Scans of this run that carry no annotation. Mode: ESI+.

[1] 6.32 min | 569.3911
150.1248 : 19 / 158.9582 : 15 / 226.9494 : 32 / 263.1896 : 14 / 277.2081 : 8 / 313.1761 : 100 / 314.1841 : 23 / 315.1848 : 12
327.1918 : 83 / 328.1993 : 11 / 329.1830 : 8 / 391.2552 : 8 / 447.3453 : 12 / 565.3366 : 8 / 566.5040 : 13 / 567.4016 : 99

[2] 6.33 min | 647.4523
150.1281 : 6 / 212.1117 : 5 / 333.1782 : 8 / 423.2101 : 13 / 475.2935 : 5 / 535.3184 : 31 / 536.3347 : 5 / 583.4324 : 7
587.4195 : 9 / 589.4205 : 14 / 605.4161 : 9 / 644.5153 : 6 / 645.4642 : 63 / 647.4474 : 100

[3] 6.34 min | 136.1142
96.0133 : 4 / 120.0870 : 6 / 121.0900 : 29 / 122.0900 : 2 / 134.1050 : 4 / 136.1128 : 100

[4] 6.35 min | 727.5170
150.1296 : 4 / 225.0630 : 4 / 567.4014 : 2 / 585.5811 : 4 / 593.4538 : 6 / 601.4308 : 6 / 602.4424 : 2 / 645.4238 : 3
658.2544 : 2 / 658.4998 : 11 / 659.5085 : 4 / 661.4621 : 100 / 662.4618 : 25 / 663.4471 : 6 / 666.5397 : 3 / 685.4254 : 19
686.4435 : 8 / 687.4441 : 5 / 703.4924 : 3 / 716.4572 : 4 / 721.0543 : 3 / 724.5276 : 2 / 724.8389 : 4 / 725.1602 : 5
725.4883 : 3 / 725.8067 : 3

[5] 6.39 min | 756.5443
150.1326 : 2 / 151.1389 : 2 / 219.1400 : 2 / 228.1364 : 4 / 246.1476 : 3 / 256.1317 : 7 / 257.1379 : 3 / 274.1422 : 8
275.1454 : 2 / 292.1530 : 4 / 302.1392 : 8 / 303.1444 : 2 / 317.1775 : 2 / 318.1749 : 2 / 320.1506 : 29 / 321.1488 : 4
360.1399 : 6 / 454.2497 : 2 / 472.2649 : 16 / 473.2645 : 8 / 501.3129 : 4 / 502.3127 : 2 / 532.2806 : 2 / 584.3890 : 34
585.2842 : 3 / 585.3937 : 12 / 586.3988 : 3 / 644.4167 : 16 / 645.4144 : 6 / 647.4525 : 2 / 696.5202 : 29 / 697.5175 : 11
698.5244 : 2 / 753.4622 : 59 / 754.4645 : 33 / 756.5339 : 100

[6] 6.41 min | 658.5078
161.0583 : 3 / 179.0731 : 4 / 197.0811 : 4 / 207.0641 : 13 / 212.1208 : 2 / 225.0753 : 32 / 226.0883 : 4 / 304.1129 : 3
337.1962 : 4 / 340.3098 : 2 / 345.2035 : 2 / 377.1930 : 16 / 388.2474 : 2 / 403.2652 : 2 / 416.2528 : 2 / 419.2123 : 2
432.2344 : 3 / 434.2533 : 10 / 437.2133 : 9 / 438.1986 : 2 / 489.3143 : 16 / 490.3115 : 2 / 544.3659 : 5 / 545.3596 : 3
546.3775 : 37 / 547.3766 : 9 / 549.3350 : 36 / 550.3405 : 6 / 551.3567 : 4 / 601.4418 : 34 / 602.4592 : 5 / 617.5118 : 2
624.4047 : 2 / 655.4431 : 2 / 656.4790 : 12 / 658.4984 : 100

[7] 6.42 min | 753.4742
150.1290 : 26 / 151.1368 : 2 / 176.1485 : 2 / 246.1587 : 2 / 256.1408 : 4 / 274.1451 : 6 / 302.1423 : 5 / 320.1532 : 7
321.1637 : 1 / 338.1677 : 2 / 360.1388 : 5 / 389.1927 : 1 / 471.2967 : 2 / 472.2622 : 13 / 473.2813 : 1 / 501.3193 : 1
502.3088 : 1 / 513.2545 : 2 / 532.2817 : 4 / 554.4023 : 2 / 577.4002 : 1 / 580.3992 : 1 / 584.3906 : 18 / 585.2752 : 4
585.4111 : 2 / 586.2654 : 4 / 644.4147 : 10 / 645.4213 : 3 / 684.6406 : 2 / 689.5151 : 2 / 696.5218 : 16 / 697.5076 : 2
749.5438 : 2 / 750.5474 : 3 / 751.5511 : 3 / 753.4662 : 100

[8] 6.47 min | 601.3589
150.1281 : 2 / 212.1248 : 1 / 298.2024 : 1 / 329.1774 : 2 / 330.1769 : 1 / 361.1481 : 1 / 434.1698 : 2 / 537.3939 : 7
538.3991 : 2 / 599.5026 : 1 / 601.3538 : 100

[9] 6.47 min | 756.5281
135.1020 : 3 / 150.1285 : 100 / 151.1298 : 16 / 274.1353 : 5 / 284.1285 : 3 / 292.1445 : 3 / 320.1509 : 3 / 472.2614 : 12
473.2687 : 2 / 532.2869 : 5 / 533.2884 : 2 / 535.3195 : 2 / 584.3860 : 5 / 585.4009 : 3 / 586.3983 : 2 / 644.4144 : 10
645.4157 : 4 / 647.4462 : 6 / 696.5148 : 10 / 697.5139 : 6 / 753.4606 : 36 / 754.4644 : 20 / 756.5302 : 48

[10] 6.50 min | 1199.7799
219.1781 : 3 / 259.1801 : 1 / 372.1480 : 1 / 403.1418 : 1 / 563.2282 : 1 / 675.3363 : 1 / 676.3747 : 1 / 677.3644 : 1
703.4220 : 1 / 753.4623 : 1 / 754.4648 : 1 / 845.5052 : 1 / 897.5752 : 3 / 899.5918 : 1 / 900.6002 : 2 / 901.6068 : 1
919.5721 : 2 / 920.5615 : 1 / 921.5855 : 5 / 922.5859 : 4 / 923.5909 : 1 / 924.5793 : 1 / 965.5305 : 1 / 1067.7104 : 1
1087.7407 : 1 / 1113.9409 : 1 / 1193.2646 : 1 / 1195.7068 : 1 / 1196.8097 : 1 / 1197.7576 : 9 / 1199.7682 : 100

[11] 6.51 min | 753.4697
150.1278 : 17 / 256.1386 : 2 / 263.2003 : 2 / 274.1471 : 4 / 292.1425 : 2 / 302.1369 : 2 / 320.1505 : 2 / 360.1455 : 2
402.1505 : 2 / 457.1959 : 2 / 472.2703 : 2 / 473.2469 : 2 / 532.2902 : 3 / 584.3807 : 6 / 585.2682 : 7 / 586.2736 : 3
644.4173 : 5 / 645.4211 : 3 / 696.5173 : 5 / 697.5112 : 2 / 749.5327 : 2 / 751.6939 : 2 / 753.4651 : 100

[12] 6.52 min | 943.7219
212.1212 : 6 / 213.1158 : 6 / 293.1766 : 5 / 303.1209 : 8 / 313.1377 : 8 / 365.0743 : 11 / 463.2926 : 5 / 489.2646 : 5
589.3321 : 10 / 607.3501 : 13 / 608.3502 : 6 / 701.4941 : 7 / 702.4630 : 8 / 719.4764 : 17 / 720.4796 : 9 / 805.5517 : 6
812.5558 : 9 / 831.5903 : 32 / 832.5947 : 17 / 833.5939 : 9 / 884.6213 : 5 / 885.4212 : 8 / 940.6649 : 5 / 941.6520 : 9
943.7193 : 100

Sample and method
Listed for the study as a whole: unidentified soil organisms, unidentified plant colonizing microorganisms
Mass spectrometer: micrOTOF-Q II
Preparation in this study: Swabs soaked in ethyl acetate used to sample plant surfaces and soil; extracts analysed by LC-MS on a micrOTOF-Q II.
Material: leaf swab
Extract: ethyl acetate
Study: Tomato Plant 3D Swabs with controls
